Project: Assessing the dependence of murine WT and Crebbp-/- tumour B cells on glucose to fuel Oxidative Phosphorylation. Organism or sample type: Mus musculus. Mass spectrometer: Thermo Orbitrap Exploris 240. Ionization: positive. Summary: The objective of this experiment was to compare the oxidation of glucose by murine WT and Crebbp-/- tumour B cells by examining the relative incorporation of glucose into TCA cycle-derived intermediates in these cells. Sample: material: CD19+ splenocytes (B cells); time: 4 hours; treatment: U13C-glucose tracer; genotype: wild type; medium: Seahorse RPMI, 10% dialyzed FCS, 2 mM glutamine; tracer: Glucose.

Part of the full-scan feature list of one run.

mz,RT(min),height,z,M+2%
232.118,1.59,1.2e5,-,-
578.274,1.60,5.4e5,1,-
330.155,1.60,2.6e5,-,-
210.112,1.60,2.5e5,-,-
198.124,1.60,2.2e5,-,-
281.150,1.60,2.2e5,-,-
524.216,1.60,1.9e5,-,-
200.128,1.60,1.7e5,-,-
800.643,1.60,1.6e5,-,-
212.084,1.60,1.5e5,-,-
206.139,1.60,1.5e5,-,-
184.091,1.60,1.5e5,-,-
521.217,1.60,1.3e5,-,-
384.213,1.60,1.2e5,-,-
225.123,1.60,1.0e5,-,-
354.158,1.60,9.2e4,-,-
243.134,1.60,8.8e4,-,-
280.121,1.62,4.8e5,-,-
213.123,1.62,4.6e5,1,-
246.170,1.62,3.2e5,-,-
615.262,1.62,2.1e5,-,-
452.285,1.62,2.0e5,-,-
244.118,1.62,1.7e5,-,-
299.160,1.62,1.7e5,-,-
480.316,1.62,1.4e5,-,-
142.086,1.62,1.2e5,-,-
157.097,1.62,1.1e5,-,-
158.096,1.62,1.1e5,-,-
554.734,1.62,1.1e5,-,-
184.097,1.62,9.6e4,-,-
262.129,1.62,9.0e4,-,-
353.266,1.63,4.6e5,-,-
381.298,1.63,4.1e5,1,-
212.104,1.63,4.1e5,-,-
385.197,1.63,3.9e5,-,-
867.341,1.63,2.5e5,-,-
160.097,1.63,2.3e5,-,-
246.134,1.63,2.3e5,-,-
154.086,1.63,1.7e5,-,-
291.640,1.63,1.7e5,-,-
261.160,1.63,1.3e5,-,-
172.110,1.63,1.3e5,-,-
212.110,1.63,1.2e5,-,-
533.223,1.63,9.3e4,-,-
366.211,1.63,7.4e4,-,-
212.088,1.65,8.3e5,-,-
212.085,1.65,4.3e5,-,-
187.108,1.65,2.1e5,-,-
212.106,1.65,2.0e5,-,-
711.575,1.65,1.8e5,-,-
156.081,1.65,1.6e5,-,-
168.123,1.65,1.5e5,-,-
439.211,1.65,1.4e5,-,-
212.139,1.65,1.3e5,-,-
315.301,1.65,1.1e5,-,-
634.271,1.65,1.1e5,-,-
171.108,1.65,1.1e5,-,-
683.544,1.65,1.0e5,-,-
202.107,1.65,1.0e5,-,-
227.176,1.65,5.1e4,-,-
212.088,1.66,8.4e5,-,-
212.052,1.66,1.6e5,-,-
102.055,1.66,1.6e5,-,-
113.071,1.66,1.5e5,-,-
96.064,1.66,1.2e5,-,-
227.139,1.66,1.2e5,-,-
234.069,1.66,9.0e4,-,-
132.102,1.66,8.9e4,-,-
271.227,1.66,5.9e4,-,-
213.095,1.68,9.2e5,-,-
382.201,1.68,7.0e5,-,-
196.080,1.68,1.4e5,-,-
215.103,1.68,1.3e5,-,-
242.100,1.68,1.3e5,-,-
421.201,1.68,1.2e5,-,-
229.118,1.68,1.0e5,-,-
236.128,1.68,8.8e4,-,-
354.270,1.68,8.7e4,-,-
128.071,1.68,6.0e4,-,-
232.154,1.69,7.5e5,1,-
236.073,1.69,6.2e5,-,-
151.097,1.69,4.1e5,-,-
231.134,1.69,3.3e5,-,-
276.181,1.69,2.6e5,-,-
195.088,1.69,2.2e5,-,-
168.069,1.69,2.1e5,-,-
120.066,1.69,1.7e5,-,-
191.111,1.69,1.2e5,-,-
126.103,1.69,1.0e5,-,-
123.040,1.69,9.1e4,-,-
442.657,1.69,7.1e4,-,-
342.337,1.69,6.5e4,-,-
193.095,1.71,2.8e5,-,-
340.619,1.71,1.0e5,-,-
564.354,1.71,9.7e4,-,-
129.066,1.71,8.6e4,-,-
720.590,1.71,7.3e4,-,-
156.138,1.71,6.3e4,-,-
203.085,1.71,6.2e4,-,-
86.060,1.72,4.0e5,-,-
216.066,1.72,3.3e5,-,-
592.386,1.72,1.9e5,-,-
128.082,1.72,1.1e5,-,-
447.692,1.72,1.1e5,-,-
323.175,1.72,1.1e5,-,-
317.171,1.72,9.7e4,-,-
336.612,1.72,9.1e4,-,-
225.207,1.72,7.0e4,-,-
461.130,1.72,5.6e4,-,-
128.107,1.72,5.2e4,-,-
215.094,1.74,4.7e5,1,-
213.092,1.74,3.8e5,-,-
550.709,1.74,3.7e5,2,-
812.616,1.74,2.6e5,-,-
401.195,1.74,1.4e5,-,-
447.170,1.74,1.0e5,-,-
456.156,1.74,9.2e4,-,-
548.201,1.74,7.4e4,-,-
822.637,1.74,6.4e4,-,-
206.103,1.74,5.6e4,-,-
209.069,1.74,4.9e4,-,-
212.090,1.75,8.3e5,-,-
461.139,1.75,3.5e5,-,-
425.179,1.75,2.5e5,-,-
212.053,1.75,1.6e5,-,-
212.137,1.75,1.4e5,-,-
383.205,1.75,1.3e5,-,-
97.991,1.75,1.2e5,-,-
868.344,1.75,1.0e5,-,-
290.035,1.75,7.6e4,-,-
136.087,1.75,6.6e4,-,-
76.076,1.75,5.7e4,-,-
139.050,1.75,5.1e4,-,-
339.621,1.77,5.8e5,2,-
656.755,1.77,1.4e5,-,-
405.173,1.77,1.0e5,-,-
350.612,1.77,8.8e4,-,-
72.917,1.77,5.9e4,-,-
168.102,1.77,5.5e4,-,-
104.073,1.77,5.3e4,-,-
106.086,1.77,5.3e4,-,-
651.298,1.77,4.8e4,-,-
168.113,1.77,4.5e4,-,-
192.138,1.79,9.8e5,-,-
291.069,1.79,1.3e5,-,-
467.147,1.79,1.3e5,-,-
235.077,1.79,8.4e4,-,-
370.368,1.79,6.2e4,-,-
237.196,1.79,5.3e4,-,-
179.126,1.79,4.6e4,-,-
427.154,1.80,1.5e5,-,-
152.047,1.80,1.3e5,-,-
173.100,1.80,1.2e5,-,-
252.049,1.80,1.2e5,-,-
445.667,1.82,2.1e5,-,-
396.216,1.82,1.2e5,-,-
196.112,1.82,8.0e4,-,-
212.111,1.82,7.0e4,-,-
472.176,1.82,6.1e4,-,-
286.274,1.82,5.2e4,-,-
218.139,1.83,2.3e5,-,-
144.982,1.83,1.5e5,-,-
256.059,1.83,1.3e5,-,-
372.319,1.83,6.9e4,-,-
296.052,1.83,6.3e4,-,-
463.136,1.83,5.4e4,-,-
251.054,1.85,1.1e5,-,-
234.084,1.85,8.4e4,-,-
239.106,1.86,5.0e5,-,-
440.149,1.86,1.0e5,-,-
275.091,1.86,6.7e4,-,-
837.548,1.86,5.7e4,-,-
119.070,1.86,5.2e4,-,-
166.975,1.88,1.1e5,-,-
271.165,1.88,7.0e4,-,-
92.071,1.88,4.7e4,-,-
118.086,1.89,9.9e5,-,-
198.052,1.89,2.0e5,-,-
388.342,1.89,1.0e5,-,-
812.544,1.89,6.9e4,1,-
518.322,1.91,2.4e5,-,-
372.311,1.91,2.3e5,-,-
714.605,1.91,1.7e5,-,-
522.356,1.91,1.4e5,-,-
686.574,1.91,1.2e5,-,-
813.659,1.91,8.6e4,-,-
344.280,1.91,7.6e4,-,-
434.245,1.91,7.5e4,-,-
526.378,1.91,7.2e4,-,-
299.258,1.91,5.6e4,-,-
261.121,1.91,5.5e4,-,-
175.133,1.91,4.7e4,-,-
196.097,1.91,4.4e4,-,-
371.316,1.92,2.2e5,-,-
234.084,1.92,6.3e4,-,-
390.322,1.92,5.5e4,-,-
261.088,1.94,1.4e5,-,-
110.060,1.94,1.3e5,-,-
239.201,1.94,5.8e4,-,-
149.023,1.94,5.6e4,-,-
